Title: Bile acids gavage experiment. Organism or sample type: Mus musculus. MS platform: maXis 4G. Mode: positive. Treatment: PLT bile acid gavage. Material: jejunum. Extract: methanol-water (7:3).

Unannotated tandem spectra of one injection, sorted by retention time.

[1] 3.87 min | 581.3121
<pre>
86.1023 <10.39>
129.1049 <11.71>
147.1159 <8.69>
169.1005 <7.38>
173.0937 <9.75>
197.1305 <18.36>
201.1250 <10.21>
215.1382 <100.00>
216.1434 <9.69>
223.1602 <8.66>
230.0772 <33.25>
230.1521 <12.10>
242.1121 <9.15>
243.1340 <43.73>
244.1400 <9.30>
244.1664 <12.47>
251.1479 <15.39>
268.1281 <7.29>
300.1946 <11.25>
308.1588 <10.52>
326.1694 <13.13>
337.2509 <8.08>
343.1577 <11.28>
353.1758 <6.92>
355.2005 <8.84>
379.1993 <18.90>
397.2039 <27.17>
415.2167 <9.45>
462.2638 <7.65>
510.2933 <7.04>
540.2337 <10.70>
558.2438 <20.76>
563.2834 <27.47>
564.2913 <6.95>
579.3176 <11.22>
579.3614 <7.99>
</pre>

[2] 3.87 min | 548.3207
<pre>
86.1018 <22.71>
110.0763 <11.74>
120.0849 <12.72>
129.1035 <21.86>
136.0790 <11.60>
143.1212 <11.14>
147.0775 <12.90>
147.1149 <16.55>
156.0784 <24.50>
157.1361 <11.93>
185.1661 <11.51>
187.1074 <12.99>
199.1809 <100.00>
200.1890 <12.21>
201.1228 <19.19>
203.1048 <24.23>
213.0897 <13.09>
215.1400 <32.91>
226.1489 <13.09>
227.1742 <49.37>
228.1792 <12.99>
229.1536 <17.15>
231.0974 <24.91>
243.1316 <10.36>
244.1664 <39.53>
251.1509 <12.34>
259.1657 <16.27>
263.1380 <50.20>
287.1569 <35.23>
302.1317 <14.89>
325.1866 <19.74>
328.2205 <15.21>
341.1891 <10.96>
358.2081 <11.65>
434.2222 <12.39>
545.3378 <10.77>
</pre>

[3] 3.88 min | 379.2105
<pre>
84.0876 <19.49>
86.1010 <25.22>
110.0749 <94.82>
116.0732 <15.15>
120.0836 <42.43>
121.0872 <14.90>
129.1055 <100.00>
130.0696 <16.54>
130.0894 <29.15>
132.1064 <14.33>
136.0779 <25.07>
141.1059 <18.51>
143.1225 <14.50>
147.1169 <25.07>
149.1003 <13.76>
156.0779 <52.73>
157.1061 <13.93>
158.0947 <18.10>
169.1352 <21.13>
175.1177 <26.78>
178.1345 <14.90>
185.1669 <15.32>
187.1468 <35.21>
195.0927 <14.99>
195.1126 <13.27>
200.1386 <15.89>
209.0927 <23.25>
226.1161 <13.51>
235.0826 <16.21>
255.1472 <17.29>
256.1453 <16.63>
261.1584 <16.05>
265.1199 <16.30>
267.1043 <14.66>
301.1296 <15.23>
379.2086 <16.05>
</pre>

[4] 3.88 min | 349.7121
<pre>
84.0493 <12.68>
84.0861 <25.15>
86.1015 <37.82>
110.0753 <84.08>
111.0806 <11.76>
120.0848 <74.46>
129.1060 <100.00>
130.0880 <13.29>
136.0832 <12.92>
138.0949 <16.83>
141.1042 <24.06>
143.1218 <14.99>
147.1156 <27.44>
156.0806 <40.04>
157.1111 <14.53>
177.0591 <16.67>
183.1507 <12.92>
185.1004 <18.21>
195.0910 <12.68>
195.1160 <14.69>
197.1288 <14.29>
201.1208 <31.27>
202.1322 <17.60>
211.1454 <24.60>
215.1367 <14.22>
221.1341 <14.76>
229.1172 <29.91>
229.1616 <22.68>
235.1176 <11.76>
244.1644 <24.52>
251.1495 <14.83>
253.1642 <35.06>
254.1644 <11.83>
270.1867 <31.52>
272.1244 <11.68>
341.2689 <13.29>
</pre>

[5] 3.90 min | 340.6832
<pre>
84.0491 <9.56>
84.0860 <49.37>
86.1025 <24.40>
110.0757 <61.96>
120.0837 <19.76>
124.0904 <43.31>
125.0898 <10.13>
129.1048 <100.00>
130.0864 <13.01>
130.1062 <11.40>
136.0780 <14.70>
156.0809 <22.64>
164.0716 <9.63>
167.0838 <13.93>
170.0927 <39.94>
175.1217 <24.12>
177.0562 <19.62>
178.0601 <9.70>
179.0923 <9.35>
183.1169 <12.94>
183.1488 <16.66>
195.0864 <12.16>
201.1337 <9.99>
209.0942 <24.96>
213.0868 <11.74>
213.1245 <11.25>
214.1154 <11.60>
226.1183 <37.21>
226.1532 <10.48>
229.1607 <9.70>
236.1013 <17.02>
237.1375 <12.51>
239.1186 <9.35>
244.1700 <15.26>
304.1659 <10.41>
322.1894 <11.68>
</pre>

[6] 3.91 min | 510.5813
<pre>
86.1025 <29.37>
102.0599 <15.75>
110.0745 <33.47>
116.0745 <13.98>
120.0850 <18.18>
129.1059 <29.13>
136.0780 <100.00>
147.1154 <11.82>
155.0844 <11.10>
156.0779 <21.59>
171.1134 <12.36>
175.1189 <39.14>
187.1077 <17.36>
187.1445 <17.58>
193.1001 <15.97>
197.1299 <15.05>
201.0903 <19.25>
201.1241 <24.88>
203.0900 <11.41>
213.1224 <24.40>
214.1197 <22.47>
215.1414 <18.75>
227.1020 <13.68>
228.1345 <13.12>
229.1142 <12.87>
243.1336 <12.65>
252.1078 <14.00>
287.1360 <12.71>
298.1563 <10.94>
304.1606 <21.85>
337.1961 <11.47>
417.2432 <46.61>
465.2584 <12.77>
488.2802 <59.33>
489.2830 <16.03>
493.2511 <20.58>
</pre>

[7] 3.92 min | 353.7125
<pre>
84.0503 <19.58>
84.0855 <17.00>
86.1019 <12.95>
110.0754 <82.13>
115.0939 <10.46>
120.0849 <29.79>
129.1060 <20.52>
130.0771 <15.76>
136.0781 <18.73>
147.1164 <16.06>
156.0797 <100.00>
159.0950 <15.21>
175.1225 <15.92>
183.1144 <14.04>
183.1493 <37.06>
185.1000 <16.85>
185.1656 <15.99>
195.0867 <17.86>
196.1472 <38.53>
197.1265 <43.75>
198.1273 <18.87>
211.1457 <22.46>
214.1533 <33.08>
215.1073 <10.77>
215.1410 <21.61>
217.1397 <12.95>
224.1373 <20.75>
225.0974 <18.18>
229.1556 <12.09>
237.1365 <23.86>
255.1413 <32.76>
256.1466 <17.71>
264.1024 <10.30>
272.1690 <13.65>
303.1418 <9.83>
322.1792 <10.77>
</pre>

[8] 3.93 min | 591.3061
<pre>
84.0872 <11.68>
86.1016 <26.10>
101.0759 <13.22>
110.0735 <33.18>
116.0768 <13.57>
120.0853 <19.30>
129.1051 <37.11>
136.0781 <14.89>
147.1143 <15.01>
156.0777 <16.98>
159.0946 <13.64>
159.1204 <12.74>
177.0547 <13.53>
183.1496 <10.96>
185.0937 <14.23>
185.1661 <38.35>
187.0721 <12.93>
187.1090 <22.45>
187.1469 <14.59>
197.1294 <17.03>
201.1258 <13.82>
213.1269 <12.03>
213.1608 <43.48>
215.1393 <21.74>
217.0814 <11.02>
217.1163 <12.33>
229.1212 <15.12>
229.1509 <11.85>
240.1355 <12.56>
243.1082 <11.49>
244.0882 <11.85>
244.1317 <10.90>
279.1293 <16.67>
466.2877 <24.00>
467.2992 <10.96>
591.3044 <100.00>
</pre>

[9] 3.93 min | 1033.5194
<pre>
157.1366 <4.97>
190.0513 <5.58>
208.0675 <7.98>
314.1739 <5.72>
326.1611 <4.65>
334.0960 <4.83>
357.1984 <6.29>
397.2088 <6.65>
398.2099 <4.65>
415.2138 <7.89>
435.1912 <100.00>
436.1925 <19.59>
468.2447 <6.56>
469.2458 <7.14>
486.2499 <15.30>
487.2575 <7.80>
506.2310 <32.62>
507.2310 <8.02>
508.2118 <5.81>
510.2821 <7.58>
514.2812 <5.45>
528.3012 <17.33>
563.2161 <6.16>
571.3336 <9.62>
581.3211 <12.99>
599.3382 <73.97>
600.3384 <38.60>
601.3453 <7.40>
640.4399 <5.01>
690.3427 <5.27>
776.3820 <4.74>
783.4166 <4.70>
859.3535 <5.85>
1030.4991 <6.03>
1031.5543 <5.05>
1033.5247 <44.14>
</pre>

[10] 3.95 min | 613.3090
<pre>
116.0745 <45.30>
126.0239 <22.33>
130.0654 <29.56>
136.0739 <31.75>
147.0793 <25.61>
148.0038 <25.82>
156.0744 <49.03>
177.0572 <36.35>
183.1158 <22.99>
185.1301 <32.61>
187.0811 <22.54>
208.0625 <22.76>
212.1054 <24.29>
229.1531 <38.73>
235.0937 <26.27>
291.1274 <34.58>
302.1516 <21.67>
329.1021 <41.79>
335.2359 <27.37>
337.2470 <50.77>
338.2501 <45.98>
417.2089 <22.76>
436.1674 <30.65>
461.2534 <24.73>
462.2645 <100.00>
463.2719 <39.60>
478.2607 <23.20>
480.2746 <24.52>
482.2900 <26.48>
534.1909 <40.50>
536.1943 <23.20>
540.2352 <22.10>
552.2084 <49.90>
570.2322 <42.69>
574.2340 <23.63>
595.3318 <26.92>
</pre>

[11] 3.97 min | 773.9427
<pre>
337.2492 <3.11>
462.2655 <28.22>
463.2681 <7.17>
480.2752 <100.00>
481.2797 <29.52>
482.2759 <9.47>
483.2780 <2.29>
498.2874 <16.36>
499.2893 <5.09>
516.2962 <20.15>
517.3016 <6.24>
</pre>

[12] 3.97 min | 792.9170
<pre>
126.0253 <3.70>
337.2524 <6.01>
355.2604 <5.99>
356.2609 <2.43>
462.2651 <30.62>
463.2699 <13.75>
464.2672 <3.51>
480.2760 <100.00>
481.2814 <26.86>
482.2751 <9.44>
498.2174 <2.01>
498.2846 <15.38>
499.2897 <3.71>
500.2137 <3.30>
516.2979 <10.11>
517.2982 <3.14>
518.3047 <2.94>
538.2803 <26.29>
539.2867 <5.70>
554.2826 <2.22>
</pre>

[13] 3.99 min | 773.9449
<pre>
126.0242 <2.96>
337.2526 <2.60>
355.2597 <2.82>
462.2646 <21.80>
463.2679 <6.37>
480.2753 <100.00>
481.2784 <30.10>
482.2755 <9.17>
498.2846 <16.13>
499.2904 <4.40>
516.2978 <18.49>
517.2996 <4.98>
</pre>

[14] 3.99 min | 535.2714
<pre>
123.1191 <3.12>
126.0255 <42.02>
148.0054 <55.96>
161.1311 <5.92>
173.1305 <3.60>
208.0652 <10.63>
227.1753 <3.25>
288.1216 <2.96>
302.1417 <3.69>
314.1454 <4.68>
319.2403 <8.62>
336.2397 <4.33>
337.2512 <32.98>
338.2526 <6.46>
355.2635 <19.02>
356.2781 <3.80>
373.2709 <4.71>
380.1861 <3.34>
450.2632 <4.04>
462.2652 <67.77>
463.2716 <23.08>
464.2677 <5.22>
480.2764 <100.00>
481.2799 <30.88>
482.2786 <12.27>
484.2484 <24.88>
485.2493 <3.69>
498.2917 <7.84>
499.2878 <4.60>
500.2166 <11.05>
501.2129 <4.02>
502.2657 <32.91>
503.2595 <4.29>
518.2222 <46.17>
519.2258 <11.03>
520.2673 <28.91>
</pre>

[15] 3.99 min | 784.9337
<pre>
337.2544 <2.70>
355.2551 <3.44>
462.2639 <20.53>
463.2660 <9.69>
464.2628 <3.14>
480.2757 <100.00>
481.2779 <38.28>
482.2795 <11.58>
483.2710 <2.36>
498.2850 <20.21>
499.2885 <3.53>
502.2594 <4.78>
516.2990 <16.48>
517.3022 <5.50>
518.2988 <2.01>
520.2673 <3.23>
521.2701 <2.77>
538.2789 <80.96>
539.2820 <22.22>
540.2711 <5.38>
</pre>

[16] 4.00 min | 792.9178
<pre>
126.0255 <5.00>
337.2495 <7.43>
355.2618 <5.62>
356.2565 <2.52>
462.2661 <29.15>
463.2703 <5.94>
464.2736 <3.20>
480.2759 <100.00>
481.2784 <22.31>
482.2649 <4.14>
483.2827 <4.02>
498.2852 <12.04>
499.2842 <3.63>
516.2966 <6.82>
520.2670 <2.35>
538.2780 <14.32>
539.2761 <6.69>
560.3254 <2.43>
</pre>

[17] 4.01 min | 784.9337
<pre>
355.2606 <2.11>
462.2635 <23.05>
463.2684 <9.79>
464.2655 <2.86>
480.2747 <100.00>
481.2777 <25.22>
482.2748 <6.18>
498.2856 <20.31>
499.2850 <3.55>
502.2582 <2.34>
516.2956 <10.83>
520.2651 <6.76>
538.2770 <66.21>
539.2811 <18.27>
540.2823 <6.48>
541.2615 <2.56>
</pre>

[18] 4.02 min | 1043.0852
<pre>
448.2455 <4.15>
462.2655 <10.40>
463.2657 <2.52>
478.2576 <2.41>
480.2765 <100.00>
481.2803 <23.82>
482.2728 <8.22>
483.2712 <3.87>
498.2860 <30.88>
499.2937 <8.77>
500.2949 <3.55>
510.2947 <2.18>
514.2934 <2.98>
516.2932 <36.13>
517.3024 <19.31>
518.3045 <5.24>
523.2731 <2.75>
524.2599 <3.41>
526.2711 <3.15>
528.3235 <2.29>
529.3492 <2.64>
530.3123 <3.04>
531.2764 <2.64>
533.2726 <2.46>
536.3239 <2.58>
538.2777 <55.71>
539.2865 <14.01>
540.2831 <4.41>
781.8289 <2.24>
1013.5897 <3.44>
1031.5007 <2.38>
1031.5851 <55.37>
1032.5988 <27.78>
1033.5868 <14.25>
1034.5919 <7.39>
1035.6068 <2.38>
</pre>

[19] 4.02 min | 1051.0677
<pre>
156.0771 <2.21>
338.2479 <2.15>
460.2408 <2.72>
462.2692 <7.47>
480.2772 <100.00>
481.2108 <5.02>
481.2786 <31.74>
482.2803 <16.53>
498.2903 <26.12>
499.2871 <10.16>
500.2903 <3.88>
516.2993 <18.41>
517.3098 <9.20>
518.3093 <2.72>
532.2798 <2.99>
533.3085 <3.14>
535.2904 <2.33>
535.3259 <2.66>
536.2332 <2.75>
536.2668 <4.00>
536.3132 <3.05>
538.2189 <2.30>
538.2795 <56.84>
539.2802 <12.79>
540.2716 <4.99>
541.2676 <2.03>
560.3154 <2.60>
574.2948 <2.27>
791.8766 <2.09>
793.4114 <2.81>
793.8961 <2.18>
841.3852 <2.84>
1031.5914 <13.27>
1032.5968 <12.70>
1033.6001 <7.95>
1051.0603 <4.00>
</pre>

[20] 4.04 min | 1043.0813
<pre>
399.2504 <3.22>
462.2640 <9.00>
463.2652 <5.27>
464.2773 <2.53>
479.2449 <2.17>
480.2775 <100.00>
481.2795 <23.94>
482.2793 <9.59>
494.2560 <2.46>
498.2873 <24.71>
499.2932 <9.97>
516.2970 <24.40>
517.2971 <14.83>
518.3062 <2.48>
520.3011 <2.40>
524.2595 <2.30>
526.3273 <2.38>
527.3225 <3.86>
528.2406 <2.46>
528.3368 <3.96>
531.3267 <2.48>
533.2706 <3.58>
533.3109 <3.61>
533.3518 <2.53>
534.2675 <3.09>
538.2804 <47.34>
539.2827 <18.21>
540.2800 <4.78>
786.9139 <2.38>
1013.5884 <3.15>
1031.5902 <56.54>
1032.6027 <26.71>
1033.5886 <15.04>
1033.6094 <14.04>
1034.5615 <3.20>
1040.5316 <2.89>
</pre>

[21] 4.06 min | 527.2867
<pre>
126.0251 <43.73>
143.1160 <12.72>
148.0056 <57.67>
159.1201 <8.45>
171.1133 <10.34>
173.1308 <10.25>
175.1242 <10.17>
175.1485 <8.20>
191.1473 <8.37>
199.1480 <9.68>
200.1490 <9.52>
201.1280 <11.73>
203.0883 <9.52>
211.1423 <8.20>
213.1617 <12.88>
272.1731 <8.86>
319.2441 <18.46>
326.2032 <8.94>
337.2556 <29.61>
338.2533 <13.45>
355.2616 <41.36>
356.2751 <9.76>
395.2260 <8.94>
395.2604 <8.94>
413.2602 <14.20>
462.2638 <61.77>
463.2679 <17.72>
464.2770 <11.16>
480.2737 <100.00>
481.2784 <20.51>
482.2809 <17.64>
484.2499 <20.42>
502.2580 <20.68>
503.2596 <12.14>
520.2704 <48.80>
521.2666 <24.61>
</pre>

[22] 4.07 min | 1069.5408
<pre>
350.2196 <7.31>
462.2661 <35.84>
480.2733 <100.00>
481.2791 <42.33>
482.2744 <27.27>
493.2266 <7.22>
498.2867 <17.74>
500.2096 <8.91>
501.2260 <8.02>
516.3000 <19.52>
518.2256 <8.02>
519.2271 <8.64>
538.2811 <42.07>
539.2775 <12.93>
540.2834 <8.73>
550.2971 <11.14>
556.3161 <8.91>
558.3550 <16.22>
576.2415 <9.45>
588.3279 <12.74>
612.3759 <7.67>
630.8113 <8.29>
811.8956 <12.12>
836.4218 <9.27>
979.4818 <10.52>
980.4841 <9.98>
997.5043 <36.55>
998.4932 <21.92>
1000.5065 <9.98>
1015.5089 <16.39>
1031.5869 <14.71>
1033.5182 <13.20>
1034.5317 <13.37>
1051.5146 <13.72>
1054.5726 <7.67>
1069.5406 <29.22>
</pre>

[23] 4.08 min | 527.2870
<pre>
110.0769 <10.86>
126.0256 <81.59>
131.0874 <9.94>
136.0793 <19.43>
148.0065 <94.92>
159.1193 <11.33>
161.1354 <12.89>
171.1145 <13.72>
173.1359 <21.83>
185.1335 <11.42>
199.1473 <15.10>
201.1042 <11.33>
203.1381 <10.13>
208.0632 <11.79>
209.1360 <9.85>
211.1484 <16.39>
229.1156 <10.59>
302.1420 <11.69>
337.2500 <35.18>
338.2591 <16.39>
355.2627 <40.60>
396.2526 <17.77>
399.2278 <11.51>
413.2657 <15.56>
450.2636 <17.04>
462.2631 <86.91>
463.2682 <39.50>
480.2761 <100.00>
481.2756 <48.24>
482.2738 <17.41>
484.2506 <18.60>
498.2938 <16.03>
502.2570 <62.50>
503.2672 <16.85>
520.2677 <60.69>
521.2673 <38.77>
</pre>

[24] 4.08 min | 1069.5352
<pre>
126.0287 <9.86>
229.1613 <6.76>
355.2648 <11.34>
462.2641 <22.61>
463.2614 <10.35>
464.2603 <6.48>
480.2759 <100.00>
481.2801 <26.42>
498.2831 <31.27>
499.2734 <12.04>
500.2123 <7.89>
516.3006 <12.67>
520.2703 <9.01>
538.2822 <40.28>
539.2806 <9.44>
550.3138 <6.76>
554.2602 <16.83>
555.2552 <6.34>
589.3442 <7.96>
811.9370 <7.96>
834.4609 <6.76>
979.4942 <12.82>
981.4663 <7.25>
997.4925 <14.01>
998.4805 <14.93>
998.5287 <16.41>
999.5109 <7.89>
1015.4994 <21.62>
1016.5032 <24.57>
1017.5186 <9.30>
1031.5371 <8.17>
1032.6294 <6.34>
1033.5284 <13.66>
1034.5171 <7.46>
1051.5182 <8.52>
1069.5417 <32.03>
</pre>

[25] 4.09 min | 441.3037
<pre>
86.1019 <15.09>
101.0744 <4.04>
116.0745 <12.95>
117.0391 <11.41>
120.0825 <7.96>
131.0544 <5.17>
134.0409 <4.28>
136.0787 <7.60>
141.1022 <5.70>
145.0298 <48.12>
146.0367 <7.90>
148.0477 <6.12>
162.0933 <4.22>
167.1129 <3.98>
169.1368 <5.11>
177.0559 <100.00>
178.0595 <18.48>
183.1098 <6.48>
183.1514 <24.72>
184.1090 <7.78>
184.1514 <4.75>
185.1647 <19.31>
197.1273 <5.23>
198.1327 <4.93>
199.1809 <7.13>
200.1460 <3.98>
204.1048 <6.36>
204.1390 <4.04>
211.1410 <15.03>
212.1430 <6.00>
213.1607 <16.52>
229.1581 <20.85>
231.1142 <5.05>
248.1383 <7.37>
269.1699 <4.10>
295.1029 <5.70>
</pre>

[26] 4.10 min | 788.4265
<pre>
126.0258 <18.15>
148.0074 <16.17>
197.1313 <5.78>
225.1635 <3.89>
242.1471 <7.71>
272.1608 <21.24>
319.2473 <3.91>
337.2511 <16.56>
338.2531 <5.96>
355.2589 <10.54>
356.2618 <4.11>
361.2227 <3.79>
370.2035 <9.65>
419.2276 <7.65>
462.2668 <39.50>
463.2700 <13.06>
464.2609 <4.19>
472.2538 <3.99>
480.2755 <100.00>
481.2776 <32.13>
482.2784 <10.82>
484.2418 <6.71>
489.2771 <11.10>
498.2844 <6.95>
500.2307 <5.82>
502.2577 <12.55>
503.2549 <4.23>
517.2770 <19.08>
518.2792 <8.44>
520.2684 <22.36>
521.2722 <5.24>
536.2629 <5.22>
538.2787 <71.92>
539.2780 <19.60>
540.2772 <9.95>
788.4266 <9.67>
</pre>

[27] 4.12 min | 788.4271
<pre>
126.0258 <40.82>
148.0051 <26.54>
159.1185 <8.23>
161.1338 <8.67>
175.1109 <6.64>
197.1306 <10.41>
215.1381 <9.94>
242.1506 <7.08>
272.1599 <20.12>
276.1385 <5.95>
337.2493 <30.25>
355.2596 <18.85>
370.2068 <13.38>
419.2291 <14.67>
462.2650 <46.66>
463.2663 <17.63>
472.2529 <7.13>
480.2750 <100.00>
481.2757 <31.13>
482.2795 <13.27>
484.2458 <8.28>
489.2805 <12.27>
496.2735 <6.11>
498.2838 <10.33>
500.2144 <8.23>
502.2551 <24.43>
503.2572 <7.15>
517.2748 <14.78>
518.2364 <6.60>
518.2778 <6.76>
520.2669 <29.10>
521.2770 <12.32>
536.2529 <5.98>
538.2792 <68.36>
539.2836 <26.37>
540.2773 <15.87>
</pre>

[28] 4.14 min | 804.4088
<pre>
86.1030 <4.25>
126.0282 <5.80>
229.1167 <5.41>
229.1545 <6.48>
230.1203 <4.15>
263.1397 <5.31>
288.1252 <4.54>
312.1511 <3.91>
327.2597 <3.91>
337.2416 <8.50>
355.2708 <6.86>
441.2846 <4.06>
461.2634 <4.78>
462.2668 <22.75>
462.8977 <3.91>
463.2738 <15.17>
478.2626 <4.59>
480.2768 <100.00>
481.2819 <25.32>
482.2696 <13.18>
483.2722 <6.96>
486.2499 <3.91>
498.2907 <17.68>
499.2883 <11.45>
502.2494 <4.15>
516.1895 <5.75>
517.2996 <4.11>
534.1968 <3.96>
536.2737 <11.11>
538.2770 <36.23>
539.2748 <5.75>
546.2937 <4.88>
561.3078 <3.77>
562.3208 <3.96>
796.3824 <4.06>
802.4146 <4.78>
</pre>

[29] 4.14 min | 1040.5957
<pre>
213.1204 <4.13>
462.2637 <7.11>
463.2719 <4.94>
478.2579 <5.42>
480.2769 <100.00>
481.2820 <21.97>
482.2816 <6.57>
496.2402 <3.86>
496.2793 <5.42>
497.2801 <4.57>
498.2866 <18.48>
499.2877 <10.26>
504.2777 <3.62>
514.2797 <13.67>
515.2879 <6.70>
516.3006 <38.38>
517.2963 <12.05>
518.3166 <3.76>
524.2660 <5.72>
526.3257 <6.60>
530.3047 <7.86>
532.3067 <4.30>
533.2906 <4.94>
533.3355 <5.96>
536.2656 <23.08>
537.2623 <6.70>
538.2804 <47.90>
539.2743 <10.86>
699.4026 <3.93>
1029.5485 <5.25>
1029.6010 <6.40>
1030.5726 <5.38>
1031.5903 <53.03>
1032.5955 <35.40>
1033.5918 <13.23>
1034.5889 <6.33>
</pre>

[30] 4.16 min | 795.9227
<pre>
126.0241 <8.23>
319.2399 <2.03>
337.2536 <8.41>
338.2514 <3.70>
355.2659 <5.15>
450.2689 <3.15>
462.2640 <33.74>
463.2683 <9.66>
464.2705 <5.59>
480.2783 <100.00>
481.2807 <44.07>
482.2769 <10.78>
483.2704 <2.55>
496.2689 <5.84>
497.2719 <2.21>
498.2833 <20.54>
499.2898 <9.57>
500.2080 <2.42>
500.3020 <2.42>
516.2922 <5.22>
520.2724 <4.88>
536.2607 <8.72>
537.2675 <3.88>
538.2792 <53.81>
539.2852 <19.08>
540.2924 <4.46>
792.3970 <2.57>
</pre>

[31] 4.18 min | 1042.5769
<pre>
116.0723 <5.05>
462.2628 <20.26>
478.2563 <8.82>
480.2787 <100.00>
481.2863 <28.44>
482.2724 <10.43>
494.2880 <5.27>
496.2752 <15.32>
497.2617 <7.10>
498.2868 <38.87>
499.2839 <17.10>
500.2910 <8.82>
514.2804 <28.98>
515.2810 <7.37>
516.2991 <42.48>
517.2933 <7.74>
528.2883 <5.22>
530.2840 <8.76>
530.3198 <7.53>
531.3151 <5.65>
532.2929 <15.97>
533.3290 <6.56>
536.2665 <25.54>
537.2703 <5.81>
538.2807 <71.97>
539.2785 <23.82>
786.4061 <4.68>
1011.5732 <5.00>
1029.5780 <14.40>
1030.5876 <10.70>
1031.0664 <5.38>
1031.5944 <58.54>
1032.6075 <38.50>
1033.6030 <14.40>
1034.6061 <5.86>
1035.5216 <5.65>
</pre>

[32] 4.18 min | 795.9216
<pre>
126.0240 <3.96>
229.1539 <2.24>
244.1296 <2.07>
337.2553 <4.03>
338.2521 <3.79>
355.2609 <3.02>
450.2671 <2.49>
462.2645 <26.39>
463.2690 <8.50>
464.2581 <5.56>
478.2603 <5.96>
480.2754 <100.00>
481.2788 <33.76>
482.2781 <10.69>
483.2808 <4.02>
496.2675 <5.81>
497.2795 <3.60>
498.2850 <10.96>
499.2886 <4.45>
501.2910 <2.06>
502.2440 <2.07>
514.2809 <4.30>
515.2899 <2.47>
516.2991 <5.24>
517.3074 <2.09>
518.2280 <2.41>
518.3008 <2.19>
520.2674 <6.37>
533.3159 <2.45>
536.2635 <11.98>
537.2673 <5.45>
538.2778 <59.03>
539.2828 <17.65>
540.2800 <7.77>
793.4137 <4.98>
793.4885 <4.70>
</pre>

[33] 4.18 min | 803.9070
<pre>
126.0257 <10.36>
127.0272 <5.43>
147.0791 <2.81>
177.0574 <4.40>
202.0729 <3.11>
229.1497 <6.30>
230.1103 <4.10>
338.2563 <4.06>
355.2650 <5.73>
450.2656 <3.19>
460.2474 <3.57>
462.2632 <32.18>
463.2735 <11.42>
464.2650 <9.37>
478.2581 <6.87>
479.2792 <3.72>
480.1969 <2.92>
480.2764 <100.00>
481.2368 <4.82>
481.2834 <32.32>
482.2861 <13.09>
483.2820 <3.87>
496.2857 <4.10>
497.2747 <4.55>
498.2897 <20.41>
500.3025 <3.03>
502.2576 <5.31>
514.2797 <3.64>
516.2953 <3.87>
517.2930 <4.10>
520.2664 <11.46>
532.3213 <2.92>
536.2714 <8.04>
538.2775 <29.05>
539.2729 <3.64>
560.2584 <6.45>
</pre>

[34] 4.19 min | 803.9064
<pre>
126.0257 <21.57>
189.0969 <3.00>
229.1598 <4.10>
244.1270 <4.28>
268.1584 <3.30>
355.2581 <7.01>
462.2664 <29.03>
463.2666 <11.26>
464.2636 <5.84>
465.2658 <3.52>
478.2487 <4.82>
479.2686 <4.40>
480.2757 <100.00>
481.2814 <22.81>
482.2177 <3.34>
482.2780 <8.87>
483.2681 <2.92>
496.2768 <13.07>
498.2884 <18.65>
499.2854 <6.48>
500.2894 <3.45>
514.2769 <9.63>
516.1824 <3.68>
516.3026 <3.22>
526.2717 <3.68>
536.2593 <21.08>
537.2555 <5.46>
538.2794 <45.56>
539.2913 <5.61>
540.2783 <7.89>
543.2749 <3.75>
547.8105 <4.17>
556.3636 <3.11>
560.2526 <6.94>
576.2740 <2.96>
801.4689 <4.21>
</pre>

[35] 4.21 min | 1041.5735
<pre>
375.1253 <4.86>
462.2630 <14.12>
472.7701 <4.98>
480.2768 <100.00>
481.2917 <18.16>
482.2694 <8.38>
496.2758 <29.17>
497.2711 <4.86>
498.2829 <42.70>
499.2799 <15.59>
500.2922 <8.97>
514.2791 <24.72>
515.2831 <8.09>
516.2964 <43.07>
517.3043 <6.92>
518.3217 <4.51>
520.2695 <9.20>
521.2944 <9.90>
524.2465 <5.27>
529.3362 <4.51>
532.3027 <17.10>
533.2990 <9.38>
536.2649 <23.61>
537.2731 <4.86>
538.2791 <68.51>
539.2809 <16.05>
540.2867 <10.72>
769.9328 <4.86>
777.4439 <4.51>
785.4393 <6.15>
793.9252 <5.98>
1029.5779 <10.60>
1030.5627 <7.09>
1031.5940 <45.34>
1032.5898 <33.23>
1033.5992 <9.31>
</pre>

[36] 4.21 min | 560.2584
<pre>
101.0763 <11.39>
110.0744 <9.19>
120.0868 <23.73>
126.0246 <13.39>
129.1036 <15.31>
155.0768 <9.67>
173.1278 <19.04>
175.1156 <14.55>
183.1143 <19.71>
187.1442 <48.05>
188.1483 <11.10>
192.1012 <42.11>
193.1045 <10.24>
199.0799 <10.62>
201.1257 <9.76>
208.0629 <12.25>
215.1371 <24.78>
229.1545 <29.47>
230.1573 <16.46>
244.1298 <11.10>
251.1026 <9.09>
272.1245 <11.10>
300.1595 <10.91>
305.1849 <12.82>
307.1712 <9.47>
333.1846 <15.98>
337.2541 <12.54>
355.2509 <10.62>
463.2740 <9.86>
518.2344 <10.05>
536.2411 <11.39>
540.2202 <9.95>
552.2071 <12.35>
557.2432 <14.64>
558.2477 <39.89>
560.2626 <100.00>
</pre>

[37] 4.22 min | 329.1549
<pre>
83.0660 <10.85>
93.0750 <9.36>
103.0553 <10.93>
110.0751 <100.00>
111.0542 <6.71>
115.0900 <7.45>
120.0849 <44.53>
121.0873 <23.01>
126.0253 <9.11>
129.1036 <9.94>
143.1207 <7.37>
147.1153 <10.60>
153.1074 <5.71>
156.0801 <51.22>
159.0945 <12.67>
162.1019 <13.33>
166.0626 <13.75>
167.0885 <6.21>
178.0574 <7.04>
187.1062 <8.86>
193.1066 <10.60>
197.1067 <7.20>
207.1219 <9.02>
208.0753 <7.70>
212.1159 <6.21>
215.9616 <9.11>
233.1024 <5.88>
235.1156 <11.83>
241.1189 <5.88>
243.1164 <10.10>
257.1377 <10.85>
258.1492 <6.62>
267.1041 <9.02>
267.1726 <7.70>
279.9927 <7.37>
289.1491 <8.28>
</pre>

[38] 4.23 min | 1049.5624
<pre>
177.0585 <4.69>
462.2724 <18.75>
463.2729 <5.65>
478.2606 <7.70>
480.2753 <100.00>
481.2759 <16.80>
482.2706 <10.62>
496.2715 <28.81>
497.2757 <10.19>
498.2898 <20.53>
499.2893 <14.16>
500.2832 <5.45>
514.2797 <38.57>
515.2950 <5.93>
516.2948 <15.75>
517.2895 <8.56>
518.2609 <14.45>
520.2818 <5.22>
531.3041 <6.37>
532.2949 <25.42>
533.2449 <7.60>
533.3029 <9.09>
534.3358 <5.79>
536.2031 <4.54>
536.2662 <42.16>
537.2621 <24.60>
538.2798 <98.14>
539.2813 <25.17>
540.2621 <5.45>
618.2942 <4.54>
876.0820 <6.56>
1011.5516 <5.31>
1031.5875 <22.34>
1032.5988 <10.53>
1046.5726 <6.17>
1049.5575 <12.59>
</pre>

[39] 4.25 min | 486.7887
<pre>
86.1028 <20.67>
101.0756 <6.18>
110.0745 <6.85>
116.0733 <10.74>
120.0840 <6.60>
126.0261 <5.37>
129.1068 <8.00>
140.0693 <3.89>
147.1159 <7.84>
155.0841 <3.35>
159.0945 <3.98>
175.1181 <3.05>
177.0555 <7.30>
186.0887 <2.96>
187.1448 <3.38>
199.1826 <3.11>
202.1245 <4.46>
211.1436 <6.15>
213.0883 <3.71>
213.1177 <4.53>
214.1108 <3.59>
215.1381 <4.07>
227.1770 <4.61>
228.1365 <3.74>
229.1534 <34.96>
233.1643 <100.00>
240.1053 <3.02>
261.1586 <79.59>
263.1382 <4.19>
294.1770 <3.29>
315.0754 <2.96>
374.2460 <5.25>
385.1987 <3.47>
387.1870 <3.50>
484.2301 <8.14>
485.2504 <5.28>
</pre>

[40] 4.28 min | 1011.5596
<pre>
126.0237 <6.33>
451.2659 <2.44>
460.2475 <5.03>
462.2657 <15.36>
463.2678 <2.94>
464.2272 <2.31>
464.2786 <17.83>
465.2864 <3.09>
478.2580 <23.68>
479.2670 <8.17>
480.2731 <51.86>
481.2791 <12.08>
482.2856 <9.09>
493.2252 <2.59>
493.7317 <2.29>
494.2444 <2.76>
496.2701 <100.00>
497.2117 <2.18>
497.2732 <32.28>
498.2840 <34.62>
499.2875 <7.95>
500.2711 <4.11>
514.2770 <2.44>
515.2941 <2.35>
516.3058 <3.57>
536.2672 <2.05>
538.2845 <5.33>
837.7321 <2.29>
886.5405 <6.52>
887.5392 <2.40>
995.5501 <2.10>
</pre>
